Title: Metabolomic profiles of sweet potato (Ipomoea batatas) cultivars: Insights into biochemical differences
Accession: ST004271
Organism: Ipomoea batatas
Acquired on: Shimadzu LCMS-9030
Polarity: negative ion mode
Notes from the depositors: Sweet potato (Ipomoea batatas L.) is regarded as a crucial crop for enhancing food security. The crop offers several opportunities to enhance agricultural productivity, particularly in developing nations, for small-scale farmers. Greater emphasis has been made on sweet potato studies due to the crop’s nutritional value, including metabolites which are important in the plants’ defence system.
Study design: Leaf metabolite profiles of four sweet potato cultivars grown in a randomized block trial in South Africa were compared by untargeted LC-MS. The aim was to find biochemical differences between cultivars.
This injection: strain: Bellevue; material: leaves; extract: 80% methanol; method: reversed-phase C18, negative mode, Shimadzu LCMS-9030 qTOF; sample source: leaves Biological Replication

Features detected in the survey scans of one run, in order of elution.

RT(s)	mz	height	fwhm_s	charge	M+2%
213	712.1609	1.1e3	8	-	-
213	964.2424	1.0e3	6	-	-
213	353.6486	9.1e2	2	-	-
214	658.1631	2.5e3	6	-	-
214	839.2006	1.4e3	10	-	-
214	622.1264	1.0e3	6	-	-
214	737.0716	1.7e3	4	-	-
214	863.2242	1.1e3	3	-	-
214	509.1312	3.5e3	4	1	-
214	711.1583	3.0e3	5	1	-
214	623.1603	1.4e3	2	-	-
214	353.2963	1.3e3	2	-	-
214	613.1360	1.3e3	5	-	-
214	443.1553	1.2e3	4	-	-
214	838.1964	2.1e3	6	-	-
214	621.1272	1.1e3	4	-	-
214	385.1514	1.1e3	3	-	-
214	353.3035	9.8e2	3	-	-
214	881.1972	9.8e2	4	1	-
214	423.0737	3.2e3	5	1	-
214	658.6676	1.6e3	4	-	-
214	945.2300	1.4e3	5	1	-
214	563.1296	1.1e3	3	-	-
214	801.1869	1.0e3	2	-	-
215	404.1502	1.8e3	4	-	-
215	383.0448	1.5e3	5	-	-
215	477.1047	9.6e2	6	-	-
215	487.1430	9.4e2	2	-	-
216	547.1117	2.4e3	8	1	-
216	517.1564	2.4e3	5	1	-
216	740.1845	1.7e3	5	-	-
216	872.2261	1.4e3	6	-	-
216	713.1702	1.2e3	5	-	-
216	635.1617	9.9e2	3	-	-
216	353.1762	9.8e2	2	-	-
216	473.1315	9.2e2	2	-	-
216	532.2670	1.2e3	2	-	-
216	820.2243	1.2e3	3	-	-
216	927.2090	1.2e3	3	-	-
216	493.1365	9.8e2	4	-	-
216	563.1634	9.1e2	2	-	-
216	397.1146	1.6e3	4	-	-
216	718.1782	1.5e3	5	-	-
216	623.3166	1.3e3	5	-	-
216	553.1325	1.0e3	4	-	-
216	892.2041	9.4e2	6	-	-
216	739.6839	3.1e3	5	-	-
216	887.2229	2.3e3	5	-	-
216	978.2223	1.7e3	6	-	-
216	401.1457	1.2e3	5	-	-
216	906.2410	9.6e2	4	-	-
216	914.2151	9.4e2	5	-	-
216	819.2218	2.4e3	3	-	-
216	569.1242	2.3e3	6	-	-
216	665.1727	2.3e3	5	1	36
216	448.1549	9.0e2	5	-	-
217	482.6231	1.5e3	6	-	-
217	788.1956	1.3e3	6	-	-
217	465.1046	1.3e3	5	-	-
217	959.2193	1.0e3	2	-	-
217	639.1281	9.1e2	2	-	-
217	739.1827	3.5e3	7	-	-
217	295.0827	3.1e3	4	-	-
217	769.2032	2.0e3	5	1	-
217	905.2384	1.7e3	4	-	-
217	425.1671	1.2e3	3	-	-
217	718.6783	9.9e2	4	-	-
217	937.2582	3.4e3	5	1	48
217	987.2374	1.1e3	4	-	-
217	173.0456	1.0e3	6	-	-
217	703.1550	9.9e2	5	-	-
217	353.1838	9.0e2	2	-	-
217	983.2586	1.1e3	1	-	-
217	380.1651	1.1e3	3	-	-
217	554.1155	1.0e3	3	-	-
217	195.0299	1.8e3	4	-	-
217	609.1466	1.2e3	4	-	-
217	563.1442	1.2e3	1	-	-
217	401.0894	9.4e2	7	-	-
218	917.2379	3.7e3	4	1	-
218	433.0970	1.7e3	6	-	-
218	907.2219	1.4e3	3	1	-
218	553.0965	1.1e3	2	-	-
218	462.1097	9.8e2	3	-	-
218	928.2112	9.6e2	1	-	-
218	487.1269	1.4e3	4	-	-
218	907.2125	1.2e3	2	1	-
218	427.1257	9.8e2	3	-	-
218	533.2336	9.6e2	8	-	-
218	999.2232	9.1e2	7	-	-
218	395.1930	3.1e3	5	1	-
218	569.6265	1.4e3	6	2	-
218	833.1949	1.3e3	6	-	-
218	545.1302	1.3e3	8	-	-
218	489.1092	1.1e3	5	-	-
218	995.2396	1.1e3	5	-	-
218	137.0241	9.6e2	3	-	-
218	787.1929	2.1e3	9	-	-
218	449.1100	1.4e3	6	-	-
218	399.1302	1.3e3	3	-	-
218	435.1071	1.2e3	3	-	-
218	983.2335	1.2e3	4	-	-
219	927.2146	2.0e3	3	1	-
219	829.1879	1.2e3	5	-	-
219	818.1774	1.1e3	6	-	-
219	342.0938	1.0e3	4	-	-
219	659.1599	9.0e2	1	-	-
219	531.2396	1.6e3	5	-	-
219	351.1304	1.6e3	3	-	-
219	719.1774	1.2e3	4	-	-
219	535.1309	3.0e3	4	-	-
219	868.2047	2.6e3	9	-	-
219	353.1981	2.1e3	2	-	-
219	451.1045	1.7e3	3	-	-
219	167.0348	1.6e3	3	-	-
219	732.1755	1.4e3	10	-	-
219	915.2195	1.0e3	8	-	-
219	883.2013	1.0e3	8	-	-
219	467.1597	3.5e3	8	-	-
219	819.1814	1.9e3	11	-	-
219	789.1916	1.1e3	8	-	-
219	724.1767	1.0e3	5	-	-
219	483.1173	2.6e3	4	2	-
219	389.1734	1.6e3	5	-	-
219	493.1012	1.3e3	5	-	-
219	657.1859	1.1e3	3	-	-
219	495.1127	9.4e2	3	-	-
220	543.0460	2.2e3	3	-	-
220	732.6773	1.1e3	10	-	-
220	643.0453	2.1e3	5	1	-
220	693.1495	2.1e3	2	1	-
220	969.2468	1.6e3	4	-	-
220	562.1336	1.4e3	8	2	-
220	532.2287	1.4e3	2	-	-
220	535.6309	1.3e3	2	-	-
220	721.2004	1.3e3	3	-	-
220	807.1783	1.2e3	2	1	-
220	435.0951	1.0e3	2	-	-
220	319.1403	8.9e2	2	-	-
220	482.1217	2.8e3	10	-	-
220	371.0989	2.5e3	4	-	-
220	547.1455	2.1e3	1	-	-
220	307.0837	2.0e3	3	-	-
220	899.2272	2.0e3	6	1	-
220	835.2125	1.9e3	3	1	-
220	953.2496	1.8e3	3	-	-
220	998.2196	1.6e3	6	-	-
220	839.1904	1.5e3	2	-	-
220	473.1293	1.5e3	4	-	-
220	553.0991	1.4e3	3	-	-
220	747.1809	1.3e3	4	-	-
220	369.1099	1.3e3	4	-	-
220	679.1782	1.1e3	1	-	-
220	468.1623	9.7e2	6	-	-
220	755.2791	9.4e2	2	-	-
220	507.1156	1.8e3	4	-	-
220	371.0784	1.5e3	4	-	-
220	495.1127	9.4e2	3	-	-
220	817.1723	2.0e3	5	-	-
220	943.2285	1.3e3	3	-	-
220	618.1852	1.0e3	3	-	-
221	206.0822	1.8e3	4	-	-
221	365.0520	1.4e3	5	-	-
221	772.3848	9.8e2	2	-	-
221	625.2953	3.7e3	1	-	-
221	857.2021	1.9e3	6	1	-
221	937.2357	1.6e3	1	-	-
221	445.1728	1.1e3	3	-	-
221	761.1997	9.0e2	4	-	-
221	841.2069	3.8e3	4	1	-
221	369.0831	2.7e3	5	-	-
221	626.7891	1.7e3	4	-	-
221	813.1953	9.5e2	3	-	-
221	929.2412	3.5e3	4	1	43
221	624.9151	1.6e3	2	-	-
221	625.6142	1.5e3	1	-	-
221	997.2489	1.5e3	3	-	-
221	919.1976	1.2e3	5	-	-
221	421.1653	1.0e3	3	-	-
222	625.9845	3.3e3	2	-	-
222	876.2269	2.7e3	4	1	-
222	625.7878	1.9e3	3	-	-
222	627.3125	1.4e3	5	2	-
222	625.4705	1.4e3	3	-	-
222	491.1777	1.3e3	4	-	-
222	895.2108	1.2e3	4	-	-
222	626.9300	1.7e3	3	2	-
222	627.2737	1.7e3	4	1	-
222	626.4006	1.7e3	1	-	-
222	625.5423	1.2e3	5	-	-
222	627.0727	1.1e3	3	3	-
222	625.5136	1.0e3	2	-	-
222	385.1145	3.3e3	5	-	-
222	203.0924	3.1e3	5	-	-
222	626.2554	2.1e3	5	-	-
222	625.7635	1.6e3	3	3	-
222	991.2066	1.1e3	3	-	-
222	625.4376	1.1e3	3	-	-
222	625.9478	2.6e3	3	-	-
222	625.7014	1.5e3	3	-	-
